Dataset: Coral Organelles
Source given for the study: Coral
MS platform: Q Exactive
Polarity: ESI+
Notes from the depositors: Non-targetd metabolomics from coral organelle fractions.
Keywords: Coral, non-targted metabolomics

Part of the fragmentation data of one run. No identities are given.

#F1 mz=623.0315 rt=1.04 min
strong (>30%): 477.988 540.005 558.018 623.031
medium (5-30%): 289.943 331.953 351.960 393.971 413.975 415.971 455.986 457.983 475.993 541.009

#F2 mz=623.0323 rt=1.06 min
strong (>30%): 477.987 540.005 558.016 623.028
medium (5-30%): 331.953 351.958 353.952 393.969 413.976 415.970 455.984 457.983 475.993 541.008

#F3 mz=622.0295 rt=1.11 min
strong (>30%): 622.030
medium (5-30%): 477.989 540.007 558.018
weak (<5%): 289.942 331.953 351.958 393.969 413.977 415.973 455.988 457.982 475.994 541.011

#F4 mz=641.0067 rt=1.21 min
strong (>30%): 602.027 603.026
medium (5-30%): 226.087 311.951 374.018 376.054 387.953 397.101 399.049 448.084 471.104 477.659 581.998 641.000

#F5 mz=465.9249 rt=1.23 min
strong (>30%): 127.032 202.063 264.866
medium (5-30%): 128.040 141.047 144.088 185.015 185.039 201.054 262.871 265.876 266.866 287.090 465.919

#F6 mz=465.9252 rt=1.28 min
strong (>30%): 127.033 202.063 264.870
medium (5-30%): 110.070 128.040 141.048 142.046 157.060 173.124 185.037 262.865 265.870 266.864 465.930

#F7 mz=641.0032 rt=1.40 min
strong (>30%): 602.021
medium (5-30%): 142.046 234.037 263.104 280.113 423.200 425.186 466.266 481.248 520.004 540.016 601.937 603.026 631.426

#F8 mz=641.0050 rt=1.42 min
strong (>30%): 602.020
medium (5-30%): 185.071 204.108 244.092 246.148 255.117 367.896 387.164 455.995 492.156 518.013 582.017 603.014 641.003

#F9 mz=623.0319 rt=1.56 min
strong (>30%): 477.989 540.006 558.016 623.033
medium (5-30%): 289.943 331.954 351.958 393.968 413.976 415.971 455.987 457.982 475.993 541.009

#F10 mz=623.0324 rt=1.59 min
strong (>30%): 477.989 540.005 558.017 623.032
medium (5-30%): 331.953 351.959 353.954 393.971 413.976 415.971 455.988 457.983 475.994 541.008

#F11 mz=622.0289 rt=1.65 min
strong (>30%): 622.029
medium (5-30%): 477.990 540.005 558.016
weak (<5%): 289.943 331.952 351.959 393.968 413.976 415.972 455.986 457.983 475.993 541.007

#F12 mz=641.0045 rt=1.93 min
strong (>30%): 602.028 603.027
medium (5-30%): 110.060 271.119 298.162 348.169 401.073 455.982 518.017 540.007 582.006 582.044 605.010 637.982

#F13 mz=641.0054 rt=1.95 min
strong (>30%): 602.027
medium (5-30%): 359.157 436.927 466.889 496.251 518.008 542.004 582.035 601.968 603.029
weak (<5%): 234.076 401.088 473.964 477.989

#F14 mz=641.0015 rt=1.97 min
strong (>30%): 602.014
medium (5-30%): 200.106 227.173 235.144 266.038 318.002 540.020 581.122 582.014 601.770 603.025 637.961 638.278 641.004

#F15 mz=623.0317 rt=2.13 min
strong (>30%): 477.989 540.005 558.016 623.032
medium (5-30%): 289.943 331.953 351.960 393.970 413.976 415.972 455.986 457.982 475.993 541.008

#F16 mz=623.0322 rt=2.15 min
strong (>30%): 477.988 540.005 558.016 623.032
medium (5-30%): 289.942 331.952 351.959 393.969 413.975 415.971 455.987 457.982 475.992 541.008

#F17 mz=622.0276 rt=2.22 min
strong (>30%): 622.030
medium (5-30%): 477.991 540.007
weak (<5%): 289.943 331.954 351.960 393.971 395.965 413.978 415.972 455.987 475.994 541.010 558.018

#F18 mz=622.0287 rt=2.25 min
strong (>30%): 622.029
medium (5-30%): 477.989 540.005 558.017
weak (<5%): 289.941 331.953 351.959 393.970 413.976 415.970 455.987 457.982 475.992 541.009

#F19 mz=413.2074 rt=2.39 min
strong (>30%): 156.077 181.059 255.146
medium (5-30%): 110.072 126.054 167.083 171.077 185.093 199.071 201.123 224.099 237.128 242.106 298.182

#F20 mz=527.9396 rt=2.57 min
strong (>30%): 185.038
medium (5-30%): 139.032 187.032 203.102 229.156 262.867 264.866 266.867
weak (<5%): 141.048 167.027 186.037 213.124 231.099 244.131

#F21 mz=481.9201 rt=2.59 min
strong (>30%): 127.033 262.870 264.867 266.865
medium (5-30%): 128.038 143.028 200.048
weak (<5%): 120.082 129.029 130.049 186.122 217.049 263.873 265.869

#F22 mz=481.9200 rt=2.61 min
strong (>30%): 127.033 264.867
medium (5-30%): 128.036 262.868 266.865
weak (<5%): 120.081 129.029 129.101 136.075 143.027 199.036 200.045 265.873 267.870

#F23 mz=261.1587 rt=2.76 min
strong (>30%): 160.077
medium (5-30%): 100.092 103.057 105.071 112.090 120.079 138.047 143.071 161.075 170.060 202.082 203.085 217.085 228.172

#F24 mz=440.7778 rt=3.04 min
strong (>30%): 129.102 245.111 342.165
medium (5-30%): 120.079 214.118 228.131 242.187 252.166 254.151 270.181 341.215 343.168 367.228 426.310

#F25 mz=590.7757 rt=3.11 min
strong (>30%): 221.103 235.118 249.097 306.118 490.218
medium (5-30%): 110.071 166.061 185.069 233.127 261.122 307.122 355.175 391.206 393.164

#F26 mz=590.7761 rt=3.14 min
strong (>30%): 235.119 249.098 261.122 306.120 393.165 490.215
medium (5-30%): 166.063 185.073 221.103 229.116 233.130 307.122 391.210 491.224

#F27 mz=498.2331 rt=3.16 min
strong (>30%): 110.072 157.077 159.094 185.071 185.167 213.158 253.091 267.111 352.164 466.203
medium (5-30%): 225.103 236.110 334.148 467.208

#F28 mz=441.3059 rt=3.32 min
strong (>30%): 116.069 185.163 213.158
medium (5-30%): 120.078 186.164 199.177 214.162 229.153
weak (<5%): 117.072 136.074 183.114 197.124 230.151 264.867

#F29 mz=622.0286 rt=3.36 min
strong (>30%): 622.029
medium (5-30%): 477.988 540.005 558.017
weak (<5%): 289.941 331.953 351.958 393.969 413.976 415.971 455.987 457.981 475.992 541.006

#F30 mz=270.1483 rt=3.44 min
strong (>30%): 105.071 126.104 134.097
medium (5-30%): 106.069 117.067 132.053 136.050 143.133 160.025 184.134 210.197 224.045 254.199 254.249

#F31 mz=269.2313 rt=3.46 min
strong (>30%): 126.103 269.234
medium (5-30%): 108.059 129.093 143.129 144.953 146.100 146.950 157.915 158.932 165.072 201.009 256.116
weak (<5%): 251.786

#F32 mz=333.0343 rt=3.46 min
strong (>30%): 254.116
medium (5-30%): 105.073 120.081 156.067 173.109 184.085 234.993 255.122 263.000
weak (<5%): 158.999 184.062 232.967 235.103 247.067

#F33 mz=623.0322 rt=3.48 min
strong (>30%): 477.988 540.004 558.015 623.029
medium (5-30%): 289.944 331.953 351.959 393.969 413.975 415.972 455.987 475.994 478.990 541.008

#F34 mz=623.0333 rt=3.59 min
strong (>30%): 477.988 540.005 558.016 623.031
medium (5-30%): 289.941 331.952 351.959 393.970 413.975 415.972 455.985 457.983 475.992 541.006

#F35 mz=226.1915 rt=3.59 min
strong (>30%): 226.189
medium (5-30%): 95.088 111.093 128.075 131.062 143.068 159.101 164.128 166.158 190.060 190.845 202.956 208.178 209.166

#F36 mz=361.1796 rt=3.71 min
strong (>30%): 169.103 215.110
medium (5-30%): 98.032 135.115 159.054 170.110 181.120 186.131 187.112 216.117 230.186 232.134
weak (<5%): 138.053 268.934

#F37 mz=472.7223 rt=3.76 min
strong (>30%): 185.071 209.123 213.120 282.122
medium (5-30%): 116.072 120.078 157.080 214.123 227.171 237.120 245.181 256.142 283.126 429.187

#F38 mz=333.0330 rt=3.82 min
strong (>30%): 318.011 320.008 333.034
medium (5-30%): 156.065 169.076 170.083 197.096 198.085 233.975 248.998 250.999 319.014 321.010
weak (<5%): 207.975

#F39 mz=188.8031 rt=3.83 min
strong (>30%): 106.067 130.067 132.084 133.091
medium (5-30%): 117.058 118.066 119.075 134.096 146.099 148.115 158.102 160.117 168.128 174.108

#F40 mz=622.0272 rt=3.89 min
strong (>30%): 622.030
medium (5-30%): 477.989 540.006 558.017
weak (<5%): 289.942 331.953 351.959 393.969 413.975 415.972 455.987 457.982 475.993 541.009

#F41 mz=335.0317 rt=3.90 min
strong (>30%): 254.114
medium (5-30%): 106.048 143.078 149.025 156.070 184.059 221.092 226.096 234.982 255.119 318.010 320.000 333.029 335.037

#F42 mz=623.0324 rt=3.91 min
strong (>30%): 477.986 540.002 558.011 623.025
medium (5-30%): 289.940 331.953 351.959 393.968 413.973 415.970 455.985 457.980 475.990 541.006

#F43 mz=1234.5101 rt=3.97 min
strong (>30%): 1234.503
weak (<5%): 679.965 786.389 1140.465 1148.112 1191.731 1213.533 1214.473 1225.017 1226.140 1229.809 1230.269 1232.541 1232.998

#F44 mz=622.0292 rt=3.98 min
strong (>30%): 622.031
medium (5-30%): 477.990 540.007
weak (<5%): 289.944 331.955 351.962 393.971 413.976 415.973 455.989 457.985 475.994 541.009 558.018

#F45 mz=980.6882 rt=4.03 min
strong (>30%): 120.080 927.906 928.150 980.694
medium (5-30%): 183.149 308.199 921.154 927.651 927.847 928.411 928.674 928.924 952.174 976.677

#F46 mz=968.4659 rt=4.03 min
strong (>30%): 203.101
medium (5-30%): 170.112 187.142 204.106 258.132 623.301 885.293 910.475 910.639 910.692 910.917 910.971 917.698 935.209

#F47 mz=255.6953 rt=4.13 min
strong (>30%): 230.189
medium (5-30%): 106.066 117.054 118.066 130.066 132.080 134.093 162.129 216.169 218.189 231.194
weak (<5%): 119.071 175.067 188.143

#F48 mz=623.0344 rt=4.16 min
strong (>30%): 477.989 540.006 558.016 623.033
medium (5-30%): 289.942 331.952 351.959 393.970 413.976 415.971 455.987 457.983 475.994 541.010

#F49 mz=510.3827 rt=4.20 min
strong (>30%): 230.190 510.384
medium (5-30%): 231.192 281.201
weak (<5%): 132.079 146.094 166.087 202.159 218.193 267.122 282.208 287.120 305.143 369.180

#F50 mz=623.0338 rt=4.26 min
strong (>30%): 477.987 540.004 558.014 623.029
medium (5-30%): 289.941 331.951 351.956 393.969 413.975 415.970 455.987 457.982 475.993 541.010

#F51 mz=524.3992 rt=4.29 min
strong (>30%): 230.190 524.399
medium (5-30%): 231.194 295.216 522.383
weak (<5%): 106.067 107.076 118.066 231.161 244.204 281.193 293.197 296.220 335.245

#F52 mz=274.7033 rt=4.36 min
strong (>30%): 230.191
medium (5-30%): 106.064 107.073 118.064 130.064 132.083 134.096 146.094 172.114 190.156 216.172 231.192 268.206 274.704

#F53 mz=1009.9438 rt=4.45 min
strong (>30%): 1009.939
medium (5-30%): 183.150 391.169 952.860 956.910 957.652 998.723 1002.683 1002.949 1003.421 1004.674 1005.187 1005.439 1007.112

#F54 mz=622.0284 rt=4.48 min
strong (>30%): 622.029
medium (5-30%): 477.989 540.005 558.016
weak (<5%): 289.942 331.953 351.960 353.953 393.970 413.975 415.971 455.987 475.993 541.007

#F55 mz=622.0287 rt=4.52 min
strong (>30%): 622.029
medium (5-30%): 477.989 540.006
weak (<5%): 289.943 331.953 351.960 393.969 413.977 415.970 455.986 457.979 475.993 541.008 558.016

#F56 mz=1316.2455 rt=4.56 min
strong (>30%): 1316.235
medium (5-30%): 153.133 308.197 485.256 1114.650 1115.491 1151.779 1229.800 1313.453 1314.293
weak (<5%): 249.128 457.205 622.032 1227.555

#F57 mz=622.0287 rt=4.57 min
strong (>30%): 622.029
medium (5-30%): 477.989 540.006 558.017
weak (<5%): 289.942 331.953 351.959 393.970 413.976 415.970 455.989 457.982 475.995 541.011

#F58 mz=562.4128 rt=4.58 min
strong (>30%): 268.205 562.413
medium (5-30%): 269.208 295.213
weak (<5%): 118.065 159.100 199.111 227.969 229.962 244.204 296.218 309.918 373.262 560.398

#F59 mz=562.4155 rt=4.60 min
strong (>30%): 268.205 562.413
medium (5-30%): 244.207 269.210 295.215
weak (<5%): 133.087 229.178 229.963 238.097 295.166 373.278 429.324 559.372 560.404

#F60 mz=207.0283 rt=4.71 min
strong (>30%): 149.023
medium (5-30%): 121.029 150.026
weak (<5%): 124.087 131.087 136.090 141.993 148.083 157.094 167.003 177.128 181.040 196.980 201.036
